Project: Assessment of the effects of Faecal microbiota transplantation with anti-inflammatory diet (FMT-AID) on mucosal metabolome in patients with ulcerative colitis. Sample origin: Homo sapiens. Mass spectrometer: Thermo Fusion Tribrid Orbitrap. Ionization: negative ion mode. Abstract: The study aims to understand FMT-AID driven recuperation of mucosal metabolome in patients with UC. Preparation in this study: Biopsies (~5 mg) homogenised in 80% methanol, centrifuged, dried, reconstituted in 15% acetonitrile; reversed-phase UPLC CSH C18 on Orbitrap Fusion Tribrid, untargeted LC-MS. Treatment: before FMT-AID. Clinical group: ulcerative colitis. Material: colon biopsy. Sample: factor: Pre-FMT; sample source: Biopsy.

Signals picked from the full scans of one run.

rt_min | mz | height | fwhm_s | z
3.74 | 299.9192 | 8.5e3 | 69 | -
3.74 | 115.0206 | 7.1e3 | 35 | -
3.74 | 187.9418 | 7.0e3 | 18 | -
3.74 | 137.0355 | 6.6e3 | 39 | -
3.77 | 134.0471 | 6.0e4 | 23 | -
3.77 | 237.0915 | 5.5e4 | 14 | -
3.77 | 266.0897 | 2.0e4 | 18 | -
3.77 | 315.0836 | 1.9e4 | 9 | -
3.77 | 154.9750 | 1.8e4 | 14 | -
3.77 | 363.0350 | 1.2e4 | 44 | -
3.77 | 174.9515 | 7.8e3 | 41 | -
3.77 | 166.0590 | 5.4e3 | 16 | -
3.80 | 260.0235 | 3.2e4 | 27 | -
3.80 | 317.0992 | 3.2e4 | 9 | -
3.80 | 384.0985 | 2.4e4 | 7 | -
3.80 | 411.0122 | 1.5e4 | 7 | -
3.80 | 379.0567 | 1.4e4 | 39 | -
3.80 | 208.0180 | 1.3e4 | 87 | -
3.80 | 384.0329 | 1.3e4 | 46 | -
3.80 | 259.9339 | 7.4e3 | 27 | -
3.80 | 150.9809 | 6.7e3 | 27 | -
3.83 | 91.0126 | 3.9e4 | 18 | -
3.83 | 533.0065 | 1.3e4 | 16 | -
3.83 | 714.3798 | 1.0e4 | 9 | -
3.83 | 320.0735 | 8.9e3 | 7 | -
3.83 | 372.1064 | 8.6e3 | 28 | -
3.83 | 568.3103 | 8.4e3 | 23 | -
3.83 | 194.9899 | 8.3e3 | 34 | -
3.86 | 548.1039 | 4.7e4 | 11 | -
3.86 | 182.0458 | 4.2e4 | 14 | -
3.86 | 471.0361 | 1.9e4 | 21 | -
3.86 | 176.9520 | 6.0e3 | 18 | -
3.89 | 451.1208 | 5.9e4 | 12 | 1
3.89 | 91.0132 | 3.9e4 | 16 | -
3.89 | 173.5385 | 2.8e4 | 16 | -
3.89 | 267.0292 | 2.6e4 | 11 | -
3.89 | 147.0661 | 2.2e4 | 12 | -
3.89 | 267.0806 | 1.8e4 | 14 | -
3.89 | 272.9674 | 1.1e4 | 85 | -
3.89 | 501.9657 | 1.0e4 | 18 | -
3.89 | 293.0703 | 1.0e4 | 11 | -
3.89 | 250.0392 | 9.9e3 | 25 | -
3.89 | 238.0007 | 6.9e3 | 21 | -
3.92 | 365.0411 | 9.8e4 | 11 | 1
3.92 | 365.0506 | 6.8e4 | 11 | -
3.92 | 481.1343 | 6.6e4 | 11 | 1
3.92 | 326.0566 | 6.6e4 | 11 | -
3.92 | 385.0094 | 6.1e4 | 11 | -
3.92 | 313.0791 | 4.9e4 | 12 | -
3.92 | 366.9988 | 4.8e4 | 9 | -
3.92 | 135.0310 | 4.7e4 | 14 | -
3.92 | 325.0323 | 4.6e4 | 14 | -
3.92 | 625.1240 | 4.2e4 | 11 | -
3.92 | 803.2361 | 3.7e4 | 7 | -
3.92 | 619.1071 | 3.3e4 | 9 | -
3.92 | 461.9785 | 3.1e4 | 14 | -
3.92 | 588.0653 | 2.9e4 | 9 | -
3.92 | 571.1313 | 2.8e4 | 9 | -
3.92 | 357.1053 | 2.7e4 | 12 | -
3.92 | 479.9837 | 2.7e4 | 16 | -
3.92 | 387.0230 | 2.6e4 | 14 | -
3.92 | 415.0043 | 2.4e4 | 12 | -
3.92 | 343.0897 | 2.3e4 | 12 | -
3.92 | 66.7682 | 2.2e4 | 12 | -
3.92 | 352.0513 | 2.0e4 | 14 | -
3.92 | 406.9914 | 2.0e4 | 14 | -
3.92 | 468.1108 | 1.8e4 | 7 | -
3.92 | 441.0903 | 1.7e4 | 16 | -
3.92 | 336.0583 | 1.6e4 | 9 | -
3.92 | 687.0947 | 1.4e4 | 9 | -
3.92 | 327.0294 | 1.4e4 | 12 | -
3.92 | 393.0721 | 1.3e4 | 9 | -
3.92 | 351.0350 | 1.3e4 | 9 | -
3.92 | 458.0987 | 1.2e4 | 7 | -
3.92 | 630.1322 | 1.2e4 | 11 | -
3.92 | 66.7688 | 1.2e4 | 11 | -
3.92 | 410.0007 | 1.0e4 | 14 | -
3.92 | 387.0322 | 1.0e4 | 16 | -
3.92 | 357.0434 | 9.2e3 | 7 | -
3.92 | 503.1167 | 8.1e3 | 9 | -
3.92 | 482.9918 | 8.0e3 | 9 | -
3.95 | 313.0395 | 7.9e4 | 9 | 2
3.95 | 267.0670 | 7.4e4 | 9 | -
3.95 | 267.0255 | 6.5e4 | 9 | -
3.95 | 596.1711 | 5.2e4 | 9 | -
3.95 | 572.1473 | 4.9e4 | 9 | -
3.95 | 267.1236 | 3.6e4 | 11 | -
3.95 | 318.0612 | 3.6e4 | 14 | -
3.95 | 465.0190 | 3.6e4 | 18 | -
3.95 | 489.2317 | 3.2e4 | 18 | -
3.95 | 428.0883 | 3.2e4 | 9 | -
3.95 | 345.0802 | 3.1e4 | 12 | -
3.95 | 283.0819 | 2.7e4 | 11 | -
3.95 | 412.0426 | 2.6e4 | 12 | -
3.95 | 427.0069 | 2.4e4 | 12 | -
3.95 | 380.0521 | 2.2e4 | 11 | 1
3.95 | 173.0090 | 1.9e4 | 34 | -
3.95 | 399.1159 | 1.9e4 | 7 | -
3.95 | 586.1422 | 1.7e4 | 9 | -
3.95 | 400.0203 | 1.6e4 | 11 | -
3.95 | 267.0607 | 1.6e4 | 16 | -
3.95 | 640.1348 | 1.2e4 | 7 | -
3.95 | 615.1210 | 1.1e4 | 11 | -
3.95 | 416.9996 | 9.6e3 | 12 | -
3.95 | 614.1371 | 9.4e3 | 7 | -
3.95 | 401.9672 | 9.3e3 | 9 | -
3.95 | 541.9540 | 8.5e3 | 16 | -
3.95 | 207.0682 | 6.9e3 | 32 | -
3.95 | 529.9660 | 6.8e3 | 9 | -
3.98 | 196.9856 | 2.6e4 | 46 | -
3.98 | 418.0595 | 1.9e4 | 16 | -
3.98 | 267.0906 | 1.5e4 | 7 | -
3.98 | 649.0683 | 1.5e4 | 11 | -
3.98 | 456.5549 | 1.4e4 | 19 | -
3.98 | 380.0601 | 1.3e4 | 34 | -
3.98 | 199.0224 | 1.0e4 | 12 | -
3.98 | 393.0198 | 8.6e3 | 12 | -
3.98 | 379.0873 | 6.6e3 | 7 | -
4.01 | 235.0824 | 6.2e4 | 11 | -
4.01 | 355.2353 | 2.6e4 | 21 | -
4.01 | 351.1316 | 1.3e4 | 30 | -
4.01 | 87.0450 | 1.1e4 | 12 | -
4.01 | 472.2528 | 7.4e3 | 14 | -
4.04 | 173.5390 | 3.3e4 | 11 | -
4.04 | 414.0435 | 1.3e4 | 27 | -
4.04 | 434.0720 | 1.0e4 | 50 | -
4.04 | 173.0138 | 8.1e3 | 23 | -
4.07 | 160.0073 | 9.0e4 | 19 | -
4.07 | 246.9680 | 1.3e4 | 50 | -
4.07 | 154.9749 | 1.3e4 | 16 | -
4.07 | 215.0577 | 1.1e4 | 66 | -
4.07 | 88.0120 | 1.1e4 | 291 | -
4.07 | 233.9469 | 9.5e3 | 16 | -
4.07 | 280.9385 | 9.5e3 | 21 | -
4.07 | 243.0624 | 9.5e3 | 53 | -
4.07 | 237.9078 | 8.9e3 | 14 | -
4.07 | 286.0252 | 7.7e3 | 21 | -
4.10 | 90.9940 | 4.5e4 | 21 | -
4.10 | 486.2208 | 3.7e4 | 9 | -
4.10 | 207.0775 | 3.2e4 | 11 | -
4.10 | 497.1139 | 3.2e4 | 9 | -
4.10 | 112.9990 | 2.5e4 | 59 | -
4.10 | 275.0652 | 2.2e4 | 9 | -
4.10 | 411.1887 | 2.1e4 | 27 | -
4.10 | 227.9949 | 1.7e4 | 14 | -
4.10 | 329.1832 | 1.6e4 | 7 | -
4.10 | 275.8799 | 1.5e4 | 19 | -
4.10 | 98.0246 | 1.4e4 | 421 | -
4.10 | 89.0151 | 1.3e4 | 108 | -
4.10 | 325.8623 | 1.2e4 | 89 | -
4.10 | 189.0669 | 1.1e4 | 19 | -
4.10 | 218.0493 | 8.6e3 | 7 | -
4.10 | 369.8611 | 7.9e3 | 12 | -
4.10 | 202.0721 | 7.7e3 | 37 | -
4.10 | 391.9006 | 7.5e3 | 9 | -
4.10 | 714.3796 | 7.4e3 | 11 | -
4.10 | 343.0477 | 6.9e3 | 12 | -
4.10 | 200.0565 | 6.8e3 | 44 | -
4.10 | 321.0495 | 6.7e3 | 30 | -
4.10 | 150.0262 | 6.7e3 | 16 | -
4.10 | 213.0594 | 6.7e3 | 21 | -
4.10 | 248.9189 | 6.2e3 | 11 | -
4.10 | 421.8836 | 6.2e3 | 11 | -
4.13 | 251.0787 | 6.7e4 | 9 | -
4.13 | 300.1203 | 6.3e4 | 11 | -
4.13 | 233.9309 | 3.7e4 | 199 | -
4.13 | 266.0897 | 2.3e4 | 7 | -
4.13 | 344.0404 | 2.0e4 | 52 | -
4.13 | 475.1320 | 1.8e4 | 7 | -
4.13 | 418.0971 | 1.8e4 | 41 | -
4.13 | 465.1741 | 1.7e4 | 25 | -
4.13 | 137.0355 | 1.2e4 | 29 | -
4.13 | 190.0509 | 1.1e4 | 9 | -
4.13 | 558.3260 | 1.1e4 | 12 | -
4.13 | 244.9853 | 9.9e3 | 19 | -
4.13 | 162.9335 | 9.8e3 | 12 | -
4.13 | 328.9039 | 9.3e3 | 11 | -
4.13 | 410.0318 | 9.1e3 | 14 | -
4.13 | 195.9891 | 7.9e3 | 32 | -
4.13 | 112.9724 | 7.2e3 | 23 | -
4.13 | 183.0663 | 7.1e3 | 12 | -
4.13 | 579.0274 | 6.7e3 | 41 | -
4.13 | 259.9336 | 6.3e3 | 7 | -
4.13 | 90.9082 | 6.1e3 | 27 | -
4.16 | 335.8911 | 5.5e4 | 19 | -
4.16 | 281.0409 | 5.3e4 | 43 | -
4.16 | 315.0836 | 4.9e4 | 11 | -
4.16 | 303.0836 | 4.8e4 | 9 | -
4.16 | 351.1128 | 2.7e4 | 87 | -
4.16 | 332.0738 | 1.7e4 | 11 | -
4.16 | 440.8891 | 1.2e4 | 9 | -
4.16 | 295.0937 | 1.1e4 | 7 | -
4.16 | 226.9276 | 1.1e4 | 158 | -
4.16 | 212.9975 | 1.1e4 | 59 | -
4.16 | 112.9876 | 1.0e4 | 18 | -
4.16 | 349.0284 | 8.9e3 | 39 | -
4.16 | 227.8945 | 8.9e3 | 14 | -
4.16 | 159.1026 | 8.4e3 | 21 | -
4.16 | 241.8921 | 8.3e3 | 16 | -
4.16 | 446.9061 | 8.1e3 | 11 | -
